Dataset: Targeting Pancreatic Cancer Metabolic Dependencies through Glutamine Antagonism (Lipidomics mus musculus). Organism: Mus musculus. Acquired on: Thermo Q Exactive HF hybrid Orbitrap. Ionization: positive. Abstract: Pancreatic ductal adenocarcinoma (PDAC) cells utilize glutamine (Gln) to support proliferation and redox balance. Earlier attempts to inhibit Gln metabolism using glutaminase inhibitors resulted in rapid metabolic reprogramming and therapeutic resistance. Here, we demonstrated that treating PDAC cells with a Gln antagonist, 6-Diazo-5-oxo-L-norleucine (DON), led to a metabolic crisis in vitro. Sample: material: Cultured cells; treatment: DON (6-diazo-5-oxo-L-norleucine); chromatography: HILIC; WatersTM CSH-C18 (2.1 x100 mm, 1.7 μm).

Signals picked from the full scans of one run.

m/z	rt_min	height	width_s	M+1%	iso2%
873.5492	9.61	1.6e4	8	50	-
569.3634	9.61	1.5e4	25	-	-
589.4607	9.63	1.2e5	65	38	6
904.5907	9.63	9.0e4	9	54	18
909.5462	9.63	5.0e4	8	49	17
627.5346	9.63	3.8e4	10	50	-
931.5281	9.63	2.9e4	8	49	-
786.5277	9.63	2.6e4	16	-	-
871.5302	9.63	1.8e4	10	44	-
810.4787	9.63	1.6e4	20	-	-
465.4411	9.65	7.4e4	8	32	-
845.5537	9.65	7.1e4	8	47	18
585.5238	9.65	3.4e4	8	53	-
866.5748	9.65	2.8e4	10	47	-
862.5800	9.65	2.5e4	9	46	-
716.5227	9.65	2.4e4	9	50	-
889.5175	9.65	2.3e4	8	-	-
887.5644	9.65	2.3e4	9	58	-
626.2157	9.65	2.1e4	33	47	-
748.5119	9.65	1.7e4	8	44	-
589.5186	9.65	1.6e4	12	48	-
867.5357	9.67	4.4e4	8	47	16
523.4943	9.67	2.7e4	8	33	-
792.5746	9.70	1.6e5	13	49	14
797.5300	9.70	1.2e5	12	49	12
806.5690	9.70	7.5e4	8	52	13
819.5119	9.70	6.7e4	13	45	13
821.5531	9.70	1.5e4	12	38	-
775.5481	9.72	6.7e4	13	49	14
662.4756	9.72	2.2e4	9	27	-
757.5375	9.72	2.0e4	9	38	-
904.4897	9.72	2.0e4	9	47	-
691.4286	9.72	1.8e4	13	-	-
916.5902	9.72	1.3e4	7	-	-
708.5536	9.74	1.0e5	8	43	10
664.4913	9.74	7.3e4	16	44	11
669.4467	9.74	2.8e4	14	39	-
549.4875	9.74	2.6e4	16	-	-
764.5795	9.74	2.5e4	9	46	-
714.5435	9.78	2.6e4	12	40	-
834.5237	9.78	2.0e4	9	-	-
812.5431	9.78	1.3e4	13	58	-
837.4974	9.80	5.0e4	18	-	-
688.5279	9.83	4.1e4	13	52	-
720.5178	9.83	2.0e4	8	36	-
893.5513	9.85	1.3e5	10	51	21
611.5399	9.85	1.1e5	9	43	9
888.5961	9.85	1.0e5	12	56	21
915.5332	9.85	7.3e4	12	56	15
1000.5109	9.85	2.0e4	13	67	-
712.4911	9.85	1.3e4	9	60	-
703.5749	9.87	8.6e4	16	44	12
725.5570	9.87	2.2e4	16	49	-
564.4290	9.87	1.6e4	26	-	-
774.5282	9.87	1.4e4	14	34	-
711.5411	9.91	1.0e5	8	42	8
742.5383	9.91	2.4e4	14	52	-
796.5191	9.91	1.8e4	7	-	-
718.5383	9.94	6.6e4	14	41	-
850.2510	9.94	4.4e4	8	75	53
891.2777	9.94	2.3e4	8	70	71
861.5483	9.94	1.3e4	9	60	-
662.5121	9.96	4.6e4	9	38	-
878.5755	9.96	3.9e4	9	54	13
601.5190	9.96	3.1e4	8	-	-
883.5305	9.96	2.4e4	8	53	22
734.5693	9.98	3.8e4	10	49	-
814.5951	9.98	2.1e4	8	51	-
778.5357	10.00	6.5e4	14	49	-
695.4624	10.00	2.4e4	17	-	-
720.5392	10.00	2.0e4	9	32	-
863.5133	10.00	1.5e4	12	54	-
690.5075	10.02	6.7e4	13	39	-
575.5031	10.02	2.0e4	14	32	-
537.8788	10.04	1.3e5	6	18	-
764.5589	10.04	6.3e4	8	54	17
740.5590	10.04	2.0e4	8	30	-
717.4443	10.04	1.5e4	12	37	-
688.4914	10.07	9.6e4	9	32	-
714.5047	10.07	4.6e4	9	49	11
811.4819	10.07	1.8e4	10	41	-
726.5046	10.09	6.3e4	10	40	12
714.5433	10.09	3.3e4	12	46	14
710.4730	10.09	1.9e4	9	41	-
764.5800	10.15	1.4e4	9	41	-
802.5356	10.17	3.2e4	8	41	-
832.5851	10.20	1.9e4	10	56	-
768.5538	10.20	1.8e4	14	55	-
738.5067	10.22	1.5e5	8	50	-
883.5305	10.22	1.1e5	13	48	13
905.5125	10.22	5.3e4	13	48	14
760.4888	10.22	3.5e4	8	50	-
786.5277	10.22	3.0e4	9	57	-
782.4705	10.22	2.0e4	9	31	-
928.5910	10.24	1.2e5	8	63	23
933.5464	10.24	6.7e4	8	60	17
651.5348	10.24	4.8e4	8	43	-
955.5282	10.24	3.9e4	8	53	-
911.5649	10.24	2.8e4	8	76	-
990.4903	10.24	2.0e4	13	40	-
1040.5064	10.24	1.3e4	8	-	-
878.5752	10.26	1.5e5	13	49	16
601.5190	10.26	9.0e4	13	44	-
703.5749	10.26	5.8e4	8	45	-
861.5487	10.26	5.0e4	13	45	15
725.5568	10.26	1.7e4	10	-	-
686.5095	10.30	5.7e4	9	43	-
676.5275	10.30	3.0e4	9	57	-
553.8936	10.33	1.2e5	5	-	-
619.9180	10.33	9.1e4	7	-	-
790.5743	10.33	5.1e4	9	53	-
468.4408	10.33	2.0e4	8	41	-
715.5749	10.33	1.7e4	10	57	-
734.5692	10.35	6.4e4	9	42	-
752.5587	10.35	1.9e4	8	43	-
738.5433	10.35	1.6e4	8	56	-
740.5200	10.41	7.9e4	10	44	9
394.4040	10.41	1.8e4	8	-	-
828.5514	10.44	2.9e4	12	47	-
689.5312	10.44	1.4e4	34	-	-
904.5909	10.46	1.7e5	10	53	16
909.5463	10.46	9.5e4	10	54	17
627.5348	10.46	8.0e4	10	48	10
931.5281	10.46	5.8e4	10	52	16
825.4978	10.46	1.9e4	10	44	-
887.5643	10.48	4.2e4	10	54	24
688.4913	10.48	2.4e4	9	-	-
1016.5058	10.48	1.5e4	10	59	-
858.5256	10.50	7.7e4	9	-	-
880.5076	10.50	4.9e4	9	-	-
702.5439	10.52	2.7e4	9	39	-
688.5281	10.59	2.9e4	37	-	-
760.5852	10.61	2.8e4	13	49	-
778.5750	10.61	1.6e4	8	-	-
768.5539	10.63	5.0e4	9	51	15
892.5910	10.67	1.6e4	10	64	-
897.5454	10.67	1.3e4	9	47	-
881.5125	10.70	1.2e5	10	47	13
712.5254	10.70	4.6e4	17	45	-
966.4901	10.70	3.8e4	12	43	15
875.4958	10.70	1.3e4	9	66	-
838.5521	10.72	5.9e4	13	30	-
1001.4623	10.72	1.7e4	10	48	-
979.4796	10.72	1.6e4	12	60	-
782.5692	10.74	1.9e5	10	48	14
734.5694	10.74	5.6e4	10	39	-
714.5438	10.74	4.3e4	10	54	15
804.5514	10.74	2.1e4	9	46	-
766.5353	10.78	5.2e4	10	55	-
714.5072	10.80	1.5e4	17	-	-
722.5120	10.83	3.1e4	9	60	-
762.5431	10.83	2.1e4	7	51	-
887.5515	10.85	2.9e4	7	-	-
993.5089	10.85	1.9e4	18	-	-
738.5069	10.85	1.7e4	9	47	-
720.5443	10.91	3.0e4	21	-	-
1007.5140	10.93	1.7e4	8	55	-
741.5236	10.93	1.5e4	19	-	-
1006.4992	10.93	1.4e4	17	-	-
597.9362	10.95	5.9e4	6	-	-
794.5689	10.95	5.3e4	9	55	-
369.3511	10.95	4.4e4	9	29	-
1029.4952	10.95	3.9e4	9	48	-
535.8832	10.95	3.8e4	8	-	-
1051.4770	10.95	3.4e4	10	40	-
568.4931	10.95	3.4e4	9	45	-
1772.1019	10.95	3.2e4	6	69	58
578.9050	10.95	2.8e4	9	-	-
725.5563	10.95	2.4e4	8	-	-
713.5564	10.95	1.5e4	8	37	-
965.4861	10.95	1.4e4	17	-	-
947.5019	10.95	1.4e4	8	-	-
1101.4826	10.95	1.4e4	9	63	-
907.5277	10.98	1.7e5	15	48	-
703.5744	10.98	7.3e4	9	47	-
691.5733	10.98	7.1e4	8	41	11
1016.5054	10.98	6.9e4	9	54	21
925.5111	10.98	4.8e4	9	48	-
626.5463	10.98	3.3e4	8	-	-
989.4861	10.98	2.6e4	9	69	-
523.3752	10.98	2.5e4	8	44	-
901.5111	10.98	2.5e4	15	56	-
1013.5307	10.98	2.2e4	9	44	-
760.5846	10.98	1.9e4	12	52	-
376.2089	10.98	1.9e4	13	-	-
1074.4634	10.98	1.9e4	9	41	-
1027.4774	10.98	1.8e4	18	53	-
1794.0813	10.98	1.7e4	8	117	-
1816.0677	10.98	1.7e4	5	104	-
1010.4883	10.98	1.3e4	10	-	-
667.5270	10.98	1.3e4	9	-	-
992.5061	11.00	4.2e4	17	-	-
636.4958	11.00	2.0e4	9	-	-
1005.4955	11.00	1.9e4	18	-	-
778.5352	11.02	4.7e4	10	44	-
714.5434	11.02	4.0e4	10	45	-
854.5748	11.02	3.9e4	8	33	-
688.5275	11.02	2.2e4	10	45	-
863.5136	11.02	1.3e4	12	-	-
784.5094	11.04	1.4e5	10	52	11
860.5343	11.04	1.3e4	8	-	-
930.6064	11.06	9.4e4	9	57	19
806.4914	11.06	7.3e4	10	45	11
828.4733	11.06	1.5e4	10	42	-
926.4410	11.06	1.5e4	9	-	-
935.5617	11.08	4.8e4	9	56	15
653.5502	11.08	3.4e4	9	48	-
752.5198	11.08	2.9e4	9	47	-
957.5435	11.08	2.8e4	8	37	-
807.5723	11.08	2.8e4	8	-	-
913.5800	11.08	2.0e4	9	47	-
913.4511	11.08	1.3e4	8	37	-
891.4680	11.08	1.3e4	21	57	-
748.5271	11.11	1.6e4	10	-	-
766.5742	11.13	1.7e5	9	48	15
555.8891	11.13	3.9e4	18	-	-
706.5379	11.13	3.7e4	13	42	-
736.5851	11.13	1.9e4	9	40	-
832.5074	11.15	5.9e4	16	45	-
917.4852	11.15	1.7e4	14	37	-
764.5207	11.17	3.7e4	8	56	-
854.4886	11.17	1.3e4	18	-	-
696.4960	11.19	1.7e4	9	55	-
577.5186	11.24	1.6e5	16	45	8
878.4724	11.24	1.4e4	10	48	-
812.5438	11.26	1.8e5	9	54	14
766.5583	11.26	1.6e5	16	44	10
771.5145	11.26	1.0e5	9	42	11
793.4964	11.26	5.6e4	10	41	14
834.5263	11.26	5.4e4	9	45	13
749.5324	11.26	4.2e4	16	42	-
792.5900	11.26	3.7e4	8	45	17
856.5078	11.26	3.0e4	8	48	-
714.5069	11.28	2.2e4	12	-	-
678.5432	11.30	3.1e4	13	43	-
828.5510	11.32	4.3e4	9	62	-
804.5513	11.34	4.8e4	18	51	-
702.5438	11.34	2.7e4	11	-	-
688.5275	11.37	1.1e5	9	40	-
860.5406	11.37	3.5e4	9	44	-
882.5224	11.37	1.6e4	7	-	-
710.5088	11.37	1.5e4	5	-	-
787.5432	11.37	1.3e4	5	-	-
764.5581	11.39	1.4e5	10	43	-
838.5586	11.39	1.2e5	9	46	16
880.5903	11.39	1.0e5	17	55	22
603.5344	11.39	8.3e4	18	38	-
784.5151	11.39	6.0e4	16	65	25
778.5348	11.39	3.8e4	16	65	-
796.5213	11.39	3.1e4	10	127	-
785.5313	11.39	3.1e4	9	108	-
798.0261	11.39	2.7e4	9	-	-
811.0355	11.39	2.2e4	10	-	-
391.7773	11.39	2.1e4	6	-	-
839.4889	11.39	2.0e4	9	-	-
765.0356	11.39	2.0e4	12	105	-
839.0108	11.39	1.9e4	9	119	-
1126.3257	11.39	1.7e4	6	-	-
930.4817	11.39	1.6e4	14	57	-
435.2946	11.39	1.5e4	12	-	-
726.0577	11.41	1.9e5	8	18	-
761.6268	11.41	9.2e4	6	42	-
1076.8392	11.41	9.0e4	6	169	-
533.8839	11.41	6.2e4	17	-	-
770.5691	11.41	6.1e4	17	53	19
1148.3070	11.41	5.5e4	6	80	-
722.5474	11.41	5.2e4	6	90	-
768.0450	11.41	5.1e4	9	100	-
1406.1395	11.41	4.9e4	6	87	-
868.4921	11.41	4.3e4	13	47	30
1106.3199	11.41	3.5e4	7	87	-
883.5453	11.41	2.9e4	9	-	-
892.5371	11.41	2.9e4	9	-	-
1428.6244	11.41	2.6e4	5	-	-
825.4816	11.41	2.6e4	6	-	-
1190.7957	11.41	2.3e4	8	-	-
1162.3179	11.41	2.2e4	6	105	-
889.5617	11.41	2.2e4	10	60	-
703.2444	11.41	2.0e4	8	-	-
1065.8491	11.41	2.0e4	5	151	-
682.5792	11.41	1.9e4	8	-	-
763.5490	11.41	1.9e4	7	-	-
1168.3230	11.41	1.8e4	7	-	-
907.6095	11.41	1.7e4	10	-	-
814.6061	11.41	1.6e4	5	-	-
1589.1136	11.41	1.6e4	7	-	-
785.5642	11.41	1.5e4	8	-	-
747.5382	11.41	1.5e4	12	-	-
777.4976	11.41	1.3e4	12	76	-
867.4879	11.41	1.3e4	10	-	-
807.5581	11.43	1.2e5	9	-	-
845.5047	11.43	1.0e5	12	52	-
823.5232	11.43	1.0e5	12	43	-
801.5418	11.43	6.3e4	12	46	-
1119.3283	11.43	5.6e4	6	126	-
371.2637	11.43	3.8e4	5	-	-
804.5175	11.43	3.5e4	12	37	-
863.5636	11.43	3.0e4	18	61	-
676.5275	11.43	2.9e4	9	-	-
1136.8137	11.43	2.8e4	5	120	-
702.5760	11.43	2.7e4	8	-	-
826.5062	11.43	2.5e4	8	-	-
793.5138	11.43	1.8e4	8	121	-
593.9413	11.43	1.8e4	18	-	-
953.4687	11.43	1.8e4	14	-	-
1035.7344	11.43	1.7e4	6	-	-
865.5178	11.43	1.7e4	10	-	-
1116.8242	11.43	1.6e4	8	-	-
826.0033	11.43	1.5e4	9	-	-
782.5242	11.43	1.5e4	6	140	-
783.5144	11.45	1.1e5	12	-	-
754.5350	11.45	3.2e4	10	107	-
895.5110	11.45	2.8e4	12	51	-
952.4601	11.45	1.4e4	22	-	-
624.2362	11.45	1.3e4	60	-	-
738.5401	11.50	3.9e4	17	46	-
712.5247	11.50	3.0e4	8	58	-
774.6111	11.50	1.5e4	10	-	-
690.5434	11.52	1.4e5	10	41	11
907.5275	11.52	4.0e4	9	43	-
412.2802	11.52	3.4e4	10	28	-
619.9182	11.52	3.0e4	14	-	-
890.6378	11.52	2.2e4	12	-	-
445.2385	11.52	2.1e4	5	-	-
619.8821	11.52	2.0e4	15	-	-
593.9054	11.52	1.9e4	8	-	-
702.5068	11.52	1.5e4	8	-	-
885.5458	11.54	7.7e4	17	62	17
762.5274	11.54	6.4e4	10	-	-
797.5287	11.54	5.3e4	23	44	-
778.5744	11.54	3.6e4	9	65	-
795.6985	11.54	3.4e4	9	52	-
355.2634	11.54	3.2e4	9	-	-
819.5122	11.54	2.3e4	16	42	-
766.5743	11.54	2.1e4	14	-	-
806.4916	11.54	2.1e4	6	-	-
727.0379	11.54	2.0e4	6	86	-
799.5099	11.54	1.9e4	14	52	-
740.5204	11.54	1.8e4	9	-	-
792.5507	11.54	1.6e4	14	-	-
369.3511	11.56	1.3e5	8	36	-
597.9363	11.56	9.8e4	12	-	-
555.8892	11.56	8.8e4	16	21	-
381.2970	11.56	8.2e4	10	20	-
714.5430	11.56	7.4e4	10	48	-
718.5377	11.56	5.4e4	13	49	-
535.8831	11.56	5.3e4	18	-	-
578.9050	11.56	4.9e4	14	22	-
884.6063	11.56	4.7e4	8	56	-
826.4864	11.56	4.5e4	8	42	-
862.6245	11.56	2.3e4	8	58	-
553.8938	11.56	2.2e4	10	-	-
736.5246	11.56	2.1e4	8	46	-
554.9052	11.56	2.1e4	18	-	-
374.3259	11.56	1.8e4	19	-	-
762.6006	11.56	1.7e4	10	51	-
898.4751	11.56	1.5e4	13	59	-
829.4711	11.56	1.5e4	6	-	-
360.3620	11.56	1.3e4	21	-	-
434.3109	11.56	1.3e4	21	-	-
537.3797	11.56	1.3e4	12	-	-
618.5125	11.56	1.2e4	21	-	-
786.4784	11.58	8.3e4	8	42	28
744.4936	11.58	7.2e4	8	47	8
854.5663	11.58	6.5e4	14	44	13
376.2090	11.58	6.1e4	10	17	-
353.2658	11.58	5.7e4	12	-	-
848.4687	11.58	5.7e4	8	48	-
423.3804	11.58	5.2e4	8	29	-
369.2379	11.58	4.6e4	13	-	-
871.4557	11.58	3.6e4	6	27	-
446.7200	11.58	3.2e4	5	-	-
614.4084	11.58	3.0e4	22	36	-
729.0210	11.58	2.3e4	6	-	-
409.3436	11.58	2.0e4	9	-	-
470.4201	11.58	1.6e4	14	-	-
520.3114	11.58	1.4e4	26	-	-
891.6411	11.58	1.4e4	10	-	-
372.1837	11.58	1.3e4	21	-	-
450.3703	11.58	1.3e4	8	-	-
605.4556	11.58	1.3e4	10	-	-
810.5225	11.60	5.4e4	8	-	-
790.5739	11.60	3.7e4	16	69	-
572.3613	11.60	1.7e4	10	-	-
804.5056	11.60	1.6e4	8	-	-
758.4838	11.60	1.6e4	43	-	-
365.2658	11.60	1.4e4	13	-	-
595.9307	11.62	3.9e4	13	-	-
598.9389	11.62	1.8e4	12	-	-
897.5465	11.65	5.0e4	9	61	19
919.5279	11.65	2.9e4	9	54	-
809.5884	11.65	2.0e4	16	-	-
892.5909	11.67	7.2e4	10	53	17
615.5348	11.67	3.4e4	9	50	-
875.5643	11.67	2.5e4	9	46	-
782.5693	11.69	1.8e5	14	47	13
792.5740	11.69	5.6e4	14	45	-
752.5226	11.69	1.3e4	8	-	-
533.4159	11.69	1.3e4	32	-	-
788.5427	11.71	6.9e4	17	50	14
